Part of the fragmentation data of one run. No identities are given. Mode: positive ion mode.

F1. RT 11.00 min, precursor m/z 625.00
279.0942 41
355.2821 42
385.1777 100
399.3081 53
443.3338 97
487.3605 88
531.3868 67
540.3522 34
562.3695 45
567.3499 50
575.4124 52
584.3793 34
606.3938 32
619.4375 37

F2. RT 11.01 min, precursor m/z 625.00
201.0467 35
279.0937 35
355.2813 52
385.1784 99
399.3084 60
443.3343 100
487.3606 85
531.3862 59
540.3552 41
562.3689 50
567.3501 57
575.4131 48
584.3807 41
606.3934 34

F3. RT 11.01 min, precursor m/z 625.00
201.0463 35
279.0942 40
355.2827 65
385.1783 100
399.3083 55
443.3338 91
487.3601 75
531.3867 50
540.3538 41
562.3691 53
567.3502 51
575.4127 35
584.3813 39
606.3958 33

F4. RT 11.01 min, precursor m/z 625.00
98.9615 33
201.0463 38
279.0943 45
355.2820 72
385.1784 100
399.3078 56
443.3340 92
487.3604 67
531.3860 47
540.3540 50
562.3678 56
567.3512 46
575.4122 33
584.3814 41

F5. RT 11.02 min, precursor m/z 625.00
98.9621 29
201.0465 37
279.0939 42
355.2821 77
385.1786 100
399.3087 60
443.3339 81
487.3605 61
531.3860 41
540.3538 47
562.3680 46
562.8705 27
567.3501 35
584.3810 37

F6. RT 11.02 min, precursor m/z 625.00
98.9618 31
201.0474 33
279.0941 42
355.2817 74
385.1787 100
399.3081 67
443.3342 82
487.3603 62
531.3863 37
540.3553 54
540.8566 27
562.3684 49
575.4124 26
584.3807 35

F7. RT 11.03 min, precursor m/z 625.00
98.9618 31
201.0462 34
279.0940 41
355.2822 67
385.1785 100
399.3076 83
443.3342 85
487.3608 65
531.3862 37
540.3549 59
540.8556 29
562.3698 50
575.4127 28
584.3803 32

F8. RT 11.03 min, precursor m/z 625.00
98.9619 32
201.0472 38
256.2639 30
279.0947 44
355.2816 58
385.1787 98
399.3080 100
443.3340 86
487.3602 60
531.3863 37
540.3549 52
540.8565 31
562.3679 45
584.3807 31

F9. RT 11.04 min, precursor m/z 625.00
98.9616 26
201.0462 30
256.2647 54
279.0947 37
355.2827 41
385.1786 84
399.3084 100
427.2449 25
443.3342 80
487.3601 49
531.3873 31
540.3550 46
540.8564 26
562.3685 35

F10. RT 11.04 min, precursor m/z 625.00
98.9622 26
201.0467 28
256.2639 79
279.0959 30
355.2820 31
385.1785 77
399.3081 100
427.2463 27
443.3344 85
487.3605 49
531.3875 31
540.3537 39
540.8567 25
562.3681 31

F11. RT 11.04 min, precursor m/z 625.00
98.9615 20
201.0461 21
256.2634 100
279.0945 24
355.2819 22
385.1781 61
399.3077 88
400.3113 19
443.3339 82
487.3600 44
531.3863 24
540.3537 33
540.8565 19
562.3679 24

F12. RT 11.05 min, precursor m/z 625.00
201.0465 16
256.2640 100
257.2675 18
279.0944 19
385.1786 45
399.3082 65
443.3342 73
444.3378 17
487.3600 42
518.3422 18
531.3873 24
540.3551 27
562.3683 17
575.4134 16

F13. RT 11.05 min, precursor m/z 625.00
201.0468 13
256.2639 100
257.2675 17
279.0939 14
385.1782 37
399.3076 47
443.3342 68
444.3371 14
487.3601 41
518.3420 13
531.3865 23
540.3543 18
562.3687 13
575.4135 16

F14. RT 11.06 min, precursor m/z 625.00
201.0460 14
256.2637 100
257.2667 18
279.0944 18
385.1784 39
399.3080 43
443.3342 74
444.3373 17
487.3600 51
518.3417 16
531.3867 29
540.3535 20
575.4124 20
619.4391 17

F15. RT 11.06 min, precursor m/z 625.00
201.0465 18
256.2640 100
257.2670 17
279.0946 18
385.1783 42
399.3080 35
443.3345 80
444.3381 17
487.3607 62
518.3426 21
531.3865 37
540.3547 17
575.4126 28
619.4391 23

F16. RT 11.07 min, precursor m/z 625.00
201.0468 19
256.2639 100
279.0941 22
385.1779 48
399.3084 37
443.3339 87
444.3379 19
487.3604 79
496.3287 20
518.3420 28
531.3865 53
540.3550 23
575.4128 43
619.4386 32

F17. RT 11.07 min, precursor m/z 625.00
201.0471 29
256.2641 90
279.0936 29
385.1778 58
399.3087 36
443.3341 100
487.3607 98
488.3637 21
496.3287 31
518.3426 36
531.3866 71
540.3544 23
575.4122 57
619.4390 47

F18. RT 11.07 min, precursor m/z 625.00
201.0467 26
256.2639 65
279.0950 30
385.1782 62
399.3079 39
443.3344 89
487.3608 100
496.3293 43
518.3420 42
531.3864 83
540.3552 27
553.2998 29
575.4129 64
619.4396 56

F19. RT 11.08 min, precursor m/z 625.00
201.0469 36
256.2631 43
279.0948 41
385.1783 72
399.3078 42
443.3347 92
487.3604 100
496.3282 56
518.3419 52
518.8442 29
531.3860 89
553.2991 40
575.4130 78
619.4379 53

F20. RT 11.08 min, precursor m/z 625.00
201.0470 41
279.0941 47
282.2796 42
385.1782 92
399.3073 48
443.3334 90
487.3598 100
496.3283 86
496.8310 47
518.3423 69
531.3868 90
553.2980 54
575.4128 80
619.4391 58

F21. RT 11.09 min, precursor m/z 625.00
95.0860 54
97.1012 55
121.1013 53
135.1170 54
201.0468 56
279.0941 67
282.2794 76
385.1785 88
443.3341 89
487.3601 94
496.3288 100
518.3423 72
531.3861 76
575.4136 70

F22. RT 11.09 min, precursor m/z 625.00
83.0854 53
95.0857 67
97.1013 69
121.1011 62
135.1167 70
247.2420 55
282.2793 100
385.1779 67
443.3343 70
487.3600 60
496.3282 100
496.8299 50
518.3413 56
531.3860 49

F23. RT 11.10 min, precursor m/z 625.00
83.0859 54
95.0858 66
97.1015 71
121.1012 60
135.1176 73
149.1325 45
247.2426 59
265.2532 45
282.2798 100
385.1778 53
443.3338 52
496.3289 91
496.8313 44
518.3419 47

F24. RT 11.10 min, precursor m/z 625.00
83.0858 57
95.0857 63
97.1015 66
107.0860 48
109.1017 45
121.1014 63
135.1171 72
149.1326 47
247.2428 63
265.2532 45
282.2795 100
385.1778 44
496.3289 92
496.8304 46

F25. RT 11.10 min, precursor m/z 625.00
83.0858 59
93.0703 44
95.0857 65
97.1013 68
107.0856 49
121.1012 60
135.1169 71
149.1329 45
247.2421 63
265.2524 47
282.2794 100
496.3282 97
496.8305 53
518.3422 42

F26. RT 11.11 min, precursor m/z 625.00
83.0857 41
95.0858 48
97.1011 48
107.0859 32
109.1013 32
121.1012 42
135.1164 47
149.1329 34
247.2424 45
265.2531 36
282.2797 74
496.3284 100
496.8307 50
518.3409 34

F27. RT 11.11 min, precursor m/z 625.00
83.0857 31
95.0858 37
97.1012 34
100.0760 27
121.1016 33
135.1170 37
247.2425 33
279.0940 26
282.2794 55
355.2816 26
443.3345 31
496.3279 100
496.8304 54
518.3413 32

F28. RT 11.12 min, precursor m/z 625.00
95.0860 21
97.1017 20
100.0760 20
135.1169 23
201.0467 23
279.0935 21
282.2790 30
355.2820 25
385.1786 21
443.3344 24
487.3591 19
496.3283 100
496.8310 51
518.3418 29

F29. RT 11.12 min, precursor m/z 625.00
95.0857 12
98.9619 15
100.0759 15
201.0466 16
279.0938 19
282.2798 16
355.2816 20
385.1789 16
443.3341 21
487.3604 15
496.3286 100
496.8307 52
497.3307 15
518.3416 21

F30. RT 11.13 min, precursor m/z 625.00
98.9620 14
100.0761 13
201.0466 17
279.0940 17
355.2816 16
385.1783 13
399.3082 11
443.3336 17
487.3603 13
496.3284 100
496.8305 49
497.3323 16
518.3412 20
553.2982 12

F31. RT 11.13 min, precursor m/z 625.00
98.9613 13
100.0755 11
201.0463 16
266.9996 13
279.0941 19
355.0702 13
355.2809 17
443.3331 18
487.3590 12
496.3283 100
496.8304 55
497.3326 18
518.3408 16
553.2983 15

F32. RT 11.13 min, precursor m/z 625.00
98.9617 11
201.0461 14
266.9993 17
279.0938 17
355.0706 16
355.2820 12
385.1794 11
443.3335 16
487.3596 11
496.3286 100
496.8300 50
497.3325 16
518.3420 12
553.2983 18

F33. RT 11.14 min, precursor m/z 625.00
98.9618 13
100.0757 10
201.0466 14
266.9987 26
279.0942 17
355.0696 22
355.2806 10
443.3332 14
487.3602 11
496.3279 100
496.8299 53
497.3316 17
518.3411 13
553.2980 20

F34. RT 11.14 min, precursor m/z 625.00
98.9619 13
201.0461 15
266.9990 28
279.0935 16
342.3153 9
355.0698 26
399.3075 9
443.3336 14
487.3589 10
496.3282 100
496.8299 52
497.3329 17
518.3427 11
553.2973 18

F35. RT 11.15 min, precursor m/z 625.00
98.9618 12
201.0464 15
266.9990 27
279.0939 16
342.3167 8
355.0695 24
356.0716 8
443.3336 13
487.3593 11
496.3287 100
496.8310 55
497.3319 16
518.3412 9
553.2984 16

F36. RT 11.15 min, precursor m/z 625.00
98.9617 11
100.0760 8
201.0468 13
267.0000 25
279.0937 17
355.0703 23
385.1783 8
399.3085 8
443.3346 13
487.3596 9
496.3288 100
496.8312 53
497.3333 16
553.2994 12

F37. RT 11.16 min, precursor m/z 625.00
98.9616 11
100.0761 9
201.0464 14
266.9994 19
279.0933 13
298.2533 8
355.0704 18
385.1785 7
399.3079 8
443.3336 11
487.3600 9
496.3286 100
496.8304 52
497.3324 16

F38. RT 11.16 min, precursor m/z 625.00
98.9619 11
100.0758 9
201.0467 13
266.9993 12
279.0939 14
310.2526 7
355.0698 12
385.1780 7
399.3083 8
443.3337 12
487.3596 10
496.3286 100
496.8302 52
497.3323 17

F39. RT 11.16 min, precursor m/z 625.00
98.9617 11
100.0761 9
201.0464 14
266.9995 6
279.0939 15
298.2531 7
310.2530 6
385.1783 7
399.3073 7
443.3334 13
487.3589 9
496.3288 100
496.8306 52
497.3322 16

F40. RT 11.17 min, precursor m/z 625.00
98.9615 11
100.0761 9
201.0472 14
279.0939 16
298.2532 7
310.2544 7
342.3159 6
385.1772 7
399.3093 7
443.3337 12
487.3604 9
496.3286 100
496.8309 52
497.3324 16

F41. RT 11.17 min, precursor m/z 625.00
98.9618 11
100.0761 8
201.0466 14
279.0945 15
298.2537 6
310.2534 6
342.3162 7
385.1782 9
399.3076 7
443.3335 13
487.3606 10
496.3286 100
496.8311 52
497.3326 16

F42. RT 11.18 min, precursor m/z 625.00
98.9620 12
100.0755 9
201.0467 15
279.0944 15
310.2529 7
342.3163 6
344.3318 8
385.1785 8
399.3081 8
443.3332 14
487.3593 10
496.3282 100
496.8298 52
497.3321 18

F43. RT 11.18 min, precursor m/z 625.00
98.9618 12
100.0766 9
201.0470 14
279.0943 17
306.2787 6
342.3150 7
344.3312 8
385.1784 9
399.3085 8
443.3343 13
487.3607 8
496.3285 100
496.8304 51
497.3318 17

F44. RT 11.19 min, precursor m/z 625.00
98.9612 12
100.0760 10
201.0466 15
270.2799 11
279.0938 17
301.0770 7
344.3304 8
385.1775 11
399.3072 7
443.3340 14
487.3610 10
496.3281 100
496.8301 54
497.3318 16

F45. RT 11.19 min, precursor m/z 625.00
98.9620 12
100.0764 11
201.0467 16
270.2793 14
279.0942 16
342.3161 7
344.3314 11
385.1791 12
399.3084 8
443.3338 15
487.3599 9
496.3288 100
496.8305 50
497.3319 17

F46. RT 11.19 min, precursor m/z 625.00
98.9616 14
100.0762 11
201.0466 17
270.2794 22
279.0947 19
306.2804 8
344.3307 13
385.1781 17
399.3073 10
443.3332 16
487.3599 11
496.3284 100
496.8311 57
497.3320 18

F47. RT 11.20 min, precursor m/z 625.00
98.9616 13
100.0762 12
201.0462 16
270.2799 29
279.0940 21
306.2794 8
344.3311 12
385.1776 19
399.3082 9
443.3338 15
487.3597 11
496.3289 100
496.8310 52
497.3311 16

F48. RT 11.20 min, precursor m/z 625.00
98.9618 14
100.0755 11
201.0466 18
270.2792 28
279.0941 19
342.3148 8
344.3310 14
385.1779 21
399.3093 9
443.3333 15
487.3600 12
496.3287 100
496.8300 48
497.3327 16

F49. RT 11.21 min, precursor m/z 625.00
98.9619 17
100.0764 14
201.0465 20
270.2794 31
279.0937 24
310.2545 10
344.3318 15
385.1783 26
399.3074 11
443.3336 17
487.3599 13
496.3291 100
496.8309 52
497.3314 17

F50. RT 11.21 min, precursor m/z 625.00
98.9616 17
100.0756 14
201.0466 23
270.2791 24
279.0932 22
306.2786 11
344.3314 15
385.1778 32
399.3074 12
443.3334 17
487.3594 13
496.3280 100
496.8302 46
497.3308 15

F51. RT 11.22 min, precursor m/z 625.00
98.9616 18
100.0750 14
201.0467 24
270.2801 19
276.1744 11
279.0938 26
310.2530 11
344.3310 16
385.1777 37
443.3330 20
487.3609 13
496.3287 100
496.8299 55
497.3331 18

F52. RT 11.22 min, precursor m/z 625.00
98.9618 19
100.0766 19
201.0468 27
270.2792 13
276.1745 14
279.0940 27
310.2525 13
344.3312 15
385.1780 44
443.3336 24
487.3602 17
496.3282 100
496.8290 50
497.3314 17

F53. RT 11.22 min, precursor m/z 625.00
98.9619 23
100.0756 18
201.0463 31
276.1750 19
279.0938 30
310.2530 13
344.3308 14
385.1781 52
399.3069 14
443.3345 24
487.3592 15
496.3281 100
496.8291 49
497.3312 14

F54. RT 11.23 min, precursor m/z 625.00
98.9616 23
100.0754 19
201.0460 36
276.1744 23
279.0933 34
301.0763 13
310.2527 13
385.1781 57
399.3082 17
443.3336 25
487.3608 17
496.3288 100
496.8301 49
497.3307 17

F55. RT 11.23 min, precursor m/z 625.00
98.9620 26
100.0763 22
201.0463 33
276.1736 27
279.0936 36
310.2535 15
385.1779 63
399.3069 15
443.3352 28
459.2920 16
487.3590 16
496.3277 100
496.8297 48
497.3304 15

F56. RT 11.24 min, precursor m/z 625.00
98.9613 30
100.0755 24
201.0460 34
276.1740 31
279.0930 38
310.2531 20
385.1767 77
399.3069 17
443.3340 32
487.3601 21
496.3274 100
496.8308 53
497.3323 18
512.5016 27

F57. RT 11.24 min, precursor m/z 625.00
98.9612 29
100.0758 25
201.0461 41
276.1743 27
279.0933 41
310.2523 16
385.1782 86
399.3068 17
443.3330 29
459.2923 18
487.3578 21
496.3276 100
496.8295 53
512.5033 36

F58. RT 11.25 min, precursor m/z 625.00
98.9612 30
100.0761 26
201.0466 45
276.1754 27
279.0933 48
310.2525 20
385.1785 100
399.3070 22
443.3348 35
459.2909 24
487.3584 23
496.3279 98
496.8300 54
512.5037 48

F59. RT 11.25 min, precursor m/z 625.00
98.9616 33
100.0762 33
201.0465 45
276.1762 25
279.0942 50
310.2525 21
385.1777 100
399.3073 21
443.3351 37
459.2913 25
487.3601 27
496.3290 100
496.8302 51
512.5032 43

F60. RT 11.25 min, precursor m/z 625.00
98.9613 30
100.0756 27
201.0469 46
270.2798 28
279.0937 46
342.3148 18
385.1777 100
399.3063 20
443.3345 37
459.2926 26
487.3602 21
496.3286 84
496.8299 37
512.5045 34

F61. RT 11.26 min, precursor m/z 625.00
98.9618 31
100.0761 30
201.0465 41
270.2797 36
279.0938 46
385.1784 100
386.1812 19
399.3075 22
443.3338 32
459.2916 26
487.3598 23
496.3282 67
496.8299 38
512.5039 23

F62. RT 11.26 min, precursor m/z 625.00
98.9615 31
100.0758 26
124.0874 18
201.0466 39
270.2798 45
279.0927 42
385.1785 100
399.3094 18
443.3347 33
459.2917 24
487.3608 22
496.3282 65
496.8301 32
512.5052 18

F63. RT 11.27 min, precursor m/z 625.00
98.9618 31
100.0761 30
158.1541 20
201.0463 49
270.2796 52
279.0934 47
310.2530 18
385.1779 100
386.1835 18
443.3333 32
459.2923 27
487.3594 24
496.3268 55
496.8302 30

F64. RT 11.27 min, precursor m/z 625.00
98.9618 35
100.0759 31
201.0466 46
270.2798 51
279.0943 47
301.0772 20
310.2533 21
385.1778 100
399.3079 22
443.3336 35
459.2908 22
487.3588 25
496.3282 52
496.8302 28

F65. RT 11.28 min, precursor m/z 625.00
98.9615 37
100.0757 28
201.0467 52
270.2790 46
279.0937 51
344.3315 28
385.1783 100
386.1819 22
399.3078 26
443.3327 33
459.2911 25
487.3596 27
496.3280 56
496.8303 24

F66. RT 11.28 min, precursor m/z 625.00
98.9614 38
100.0762 38
201.0458 41
270.2791 41
279.0935 53
310.2523 22
344.3297 28
385.1780 100
399.3079 24
443.3347 35
459.2906 22
487.3601 28
496.3283 52
591.3879 21

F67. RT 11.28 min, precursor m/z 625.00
98.9617 42
100.0758 38
201.0467 60
270.2797 31
279.0944 62
310.2532 25
344.3306 37
385.1773 100
399.3084 27
443.3339 41
459.2924 29
487.3620 32
496.3277 43
591.3865 27

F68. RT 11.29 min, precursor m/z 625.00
98.9618 37
100.0759 35
201.0464 57
279.0940 63
344.3312 42
376.3175 31
385.1779 100
399.3071 31
443.3340 42
459.2930 28
487.3601 27
496.3278 44
591.3863 27
613.4038 27

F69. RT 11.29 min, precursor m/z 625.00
98.9617 45
100.0758 41
201.0461 60
279.0947 66
310.2531 28
344.3314 48
376.3187 47
385.1783 100
399.3069 33
443.3335 47
487.3610 32
496.3273 37
591.3862 33
613.4005 31

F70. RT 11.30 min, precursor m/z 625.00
98.9613 44
100.0757 42
201.0468 71
279.0941 69
310.2538 35
344.3310 57
376.3181 52
385.1774 100
399.3070 36
443.3333 50
487.3600 33
496.3279 37
591.3885 49
613.3994 42

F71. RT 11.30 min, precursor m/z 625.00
98.9618 49
100.0756 49
201.0465 61
279.0947 79
344.3307 55
376.3185 47
385.1782 100
399.3072 39
443.3338 53
487.3602 35
495.3206 31
496.3279 37
591.3885 46
613.4026 50

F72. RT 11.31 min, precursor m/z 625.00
98.9616 58
100.0768 57
201.0466 79
279.0947 87
344.3308 60
376.3184 39
385.1778 100
399.3080 39
443.3336 50
487.3594 36
496.3279 37
591.3894 61
591.8896 36
613.3990 62

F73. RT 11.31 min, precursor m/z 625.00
98.9617 65
100.0755 51
201.0463 89
278.1003 41
279.0951 99
310.2528 45
344.3314 62
385.1777 100
399.3077 49
443.3330 55
487.3609 46
591.3876 76
613.4017 73
613.9026 52

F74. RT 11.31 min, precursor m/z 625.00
98.9619 62
100.0758 58
201.0463 93
270.2790 41
278.1008 44
279.0941 100
344.3305 53
385.1784 88
399.3075 46
443.3334 54
569.3741 45
591.3873 89
613.4012 72
613.9022 47

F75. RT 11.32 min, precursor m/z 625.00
98.9619 63
100.0758 61
201.0468 80
279.0942 100
344.3309 42
385.1776 80
399.3078 50
443.3358 66
487.3586 45
569.3758 55
591.3885 89
591.8910 57
613.4005 82
613.9034 57

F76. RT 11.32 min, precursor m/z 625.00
98.9620 52
100.0758 56
201.0463 82
278.1012 38
279.0944 93
385.1770 67
399.3079 39
443.3343 58
487.3602 38
569.3762 60
591.3885 100
591.8896 52
613.4015 88
613.9036 50

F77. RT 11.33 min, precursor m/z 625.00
98.9616 63
100.0759 54
201.0466 77
279.0940 92
385.1782 64
399.3077 49
443.3340 57
487.3596 47
569.3757 76
569.8775 43
591.3870 100
591.8887 55
613.4014 84
613.9036 55

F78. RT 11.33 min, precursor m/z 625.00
98.9618 50
100.0763 46
201.0465 75
279.0940 76
369.2983 59
385.1784 52
399.3074 40
443.3345 50
569.3749 61
569.8766 33
591.3889 100
591.8900 52
613.4000 73
613.9036 44

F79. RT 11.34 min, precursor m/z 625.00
98.9616 52
100.0760 46
201.0466 76
279.0942 85
369.2968 98
376.3184 43
385.1784 49
443.3331 47
569.3750 76
569.8768 48
591.3870 100
591.8901 58
613.4006 75
613.9031 43

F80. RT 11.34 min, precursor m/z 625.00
98.9617 35
100.0761 34
201.0470 47
279.0943 53
369.2978 100
376.3195 50
399.3075 32
413.3227 40
443.3343 35
569.3763 59
569.8781 35
591.3876 71
591.8907 41
613.4025 54

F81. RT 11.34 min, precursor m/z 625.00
98.9616 28
100.0762 28
201.0464 39
279.0934 41
369.2972 100
376.3187 49
413.3231 52
443.3330 24
569.3738 50
569.8768 31
591.3875 58
591.8893 33
613.4011 39
613.9014 25

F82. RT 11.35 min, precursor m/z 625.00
98.9618 22
100.0762 24
201.0462 35
279.0945 37
369.2976 100
376.3185 49
413.3240 70
443.3332 22
457.3500 32
569.3752 47
569.8754 28
591.3879 46
591.8889 26
613.4009 30

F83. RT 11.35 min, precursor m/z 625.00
98.9619 23
100.0760 21
201.0467 31
279.0945 37
369.2978 100
376.3186 45
413.3236 92
457.3499 47
501.3760 27
569.3746 45
569.8766 29
591.3877 48
591.8915 28
613.4017 28

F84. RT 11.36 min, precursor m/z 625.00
100.0758 20
201.0463 30
279.0937 33
369.2970 91
376.3179 33
413.3230 100
457.3486 62
501.3752 32
545.4022 21
569.3745 43
569.8765 24
591.3875 40
591.8887 20
613.4004 23

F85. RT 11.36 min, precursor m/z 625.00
201.0466 26
279.0939 27
369.2973 78
376.3188 21
413.3231 100
414.3261 24
457.3497 76
501.3753 38
545.4023 26
569.3759 37
569.8768 22
589.4276 22
591.3884 33
613.4003 20

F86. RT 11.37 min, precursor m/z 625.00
201.0466 23
279.0946 28
284.2950 17
369.2975 62
413.3238 100
414.3263 23
457.3496 84
458.3530 19
501.3754 46
545.4023 29
569.3751 34
569.8773 21
589.4276 21
591.3888 25

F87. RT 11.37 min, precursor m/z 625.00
201.0464 24
279.0937 27
284.2949 17
369.2973 58
413.3233 100
414.3264 21
457.3492 99
458.3534 24
501.3760 57
545.4019 35
569.3757 34
569.8764 22
589.4276 26
591.3881 24

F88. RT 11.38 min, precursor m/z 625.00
201.0469 26
279.0948 28
369.2978 43
413.3232 89
414.3259 17
457.3490 100
458.3528 23
501.3755 65
545.4017 41
547.3622 17
569.3760 29
569.8779 17
589.4277 28
591.3881 18

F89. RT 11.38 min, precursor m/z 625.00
201.0469 18
278.1002 21
279.0956 23
369.2975 39
413.3235 82
414.3274 17
457.3496 100
458.3532 24
501.3762 64
545.4021 39
547.3632 20
569.3748 27
569.8776 18
589.4272 25

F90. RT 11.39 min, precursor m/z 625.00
201.0464 18
278.1000 24
279.0955 25
369.2973 37
413.3235 78
414.3268 17
457.3499 100
458.3533 25
501.3755 64
502.3791 15
545.4012 36
547.3627 21
569.3747 25
589.4280 24

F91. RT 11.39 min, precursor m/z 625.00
201.0462 20
278.1002 30
279.0953 30
369.2975 40
413.3233 74
457.3496 100
458.3533 23
501.3757 64
502.3799 16
545.4017 39
547.3617 25
569.3749 30
569.8788 16
589.4277 25

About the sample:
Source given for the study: cover crops
Method: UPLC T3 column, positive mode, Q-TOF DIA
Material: root exudate
Setting: hydroponic
Title: CoverCrop RootExudates LCMS/MS DIA
Keywords: cover crops, root exudates
